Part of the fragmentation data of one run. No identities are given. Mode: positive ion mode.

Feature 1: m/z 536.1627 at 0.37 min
147.066(193)
149.045(393)
221.085(140)
223.063(122)
281.050(1000)
299.061(478)
326.965(137)
344.974(130)
359.031(101)
415.036(404)

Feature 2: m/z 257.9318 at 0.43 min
88.070(203)
183.800(252)
186.210(241)
195.094(220)
199.243(261)
212.250(199)
224.033(281)
229.139(187)
239.167(572)
241.244(1000)

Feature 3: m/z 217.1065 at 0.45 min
111.046(101)
115.044(90)
128.935(151)
147.067(58)
154.989(831)
157.072(258)
173.019(1000)
175.062(55)
175.995(281)
199.048(717)

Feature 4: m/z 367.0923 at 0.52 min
201.131(51)
241.132(58)
281.917(57)
306.858(138)
308.132(92)
308.997(1000)
331.402(83)
337.068(57)
340.164(441)
349.371(306)

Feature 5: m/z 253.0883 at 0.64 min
123.103(184)
128.996(231)
165.206(137)
191.136(118)
192.948(314)
195.079(140)
196.009(134)
211.118(208)
217.161(333)
235.227(1000)

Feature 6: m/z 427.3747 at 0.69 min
128.957(248)
185.133(122)
269.156(1000)
287.132(281)
297.186(107)
315.299(181)
367.065(132)
400.912(78)
408.977(151)
410.021(76)

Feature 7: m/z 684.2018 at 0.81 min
341.266(123)
355.026(297)
428.118(66)
429.112(1000)
445.107(83)
599.169(64)
640.767(73)
649.262(51)
666.568(152)
667.212(62)

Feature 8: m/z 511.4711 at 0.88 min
311.253(1000)
329.283(257)
423.953(91)
426.895(142)
429.290(78)
453.402(79)
466.916(77)
490.366(79)
493.242(220)
494.209(153)

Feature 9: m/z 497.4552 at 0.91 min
297.331(995)
311.165(688)
357.389(384)
411.977(609)
414.965(314)
437.203(434)
452.814(792)
453.955(325)
462.266(383)
478.993(1000)

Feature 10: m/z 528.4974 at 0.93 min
387.727(240)
389.460(197)
447.126(366)
469.003(244)
484.460(229)
509.840(392)
510.992(1000)
512.041(275)
518.294(228)
528.500(221)

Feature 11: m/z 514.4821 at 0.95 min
429.055(429)
432.990(409)
454.426(492)
456.819(348)
469.965(1000)
471.084(430)
495.901(654)
497.070(503)
497.793(271)
503.405(305)

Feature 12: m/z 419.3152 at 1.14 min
127.122(873)
275.235(772)
293.122(935)
334.856(401)
358.976(340)
359.936(224)
361.113(331)
392.885(235)
400.952(914)
402.227(1000)

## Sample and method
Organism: Homo sapiens
MS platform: LTQ Orbitrap Velos
Study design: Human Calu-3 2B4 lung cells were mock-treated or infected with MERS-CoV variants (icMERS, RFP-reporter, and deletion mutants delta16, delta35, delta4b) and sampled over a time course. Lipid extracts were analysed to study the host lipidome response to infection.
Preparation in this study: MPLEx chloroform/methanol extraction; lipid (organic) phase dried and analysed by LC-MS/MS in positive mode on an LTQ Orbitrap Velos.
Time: 0 hours
Method: lipidomics, positive mode
Material: Calu-3 2B4 cells
Treatment: MERS-CoV expressing RFP infection
Study: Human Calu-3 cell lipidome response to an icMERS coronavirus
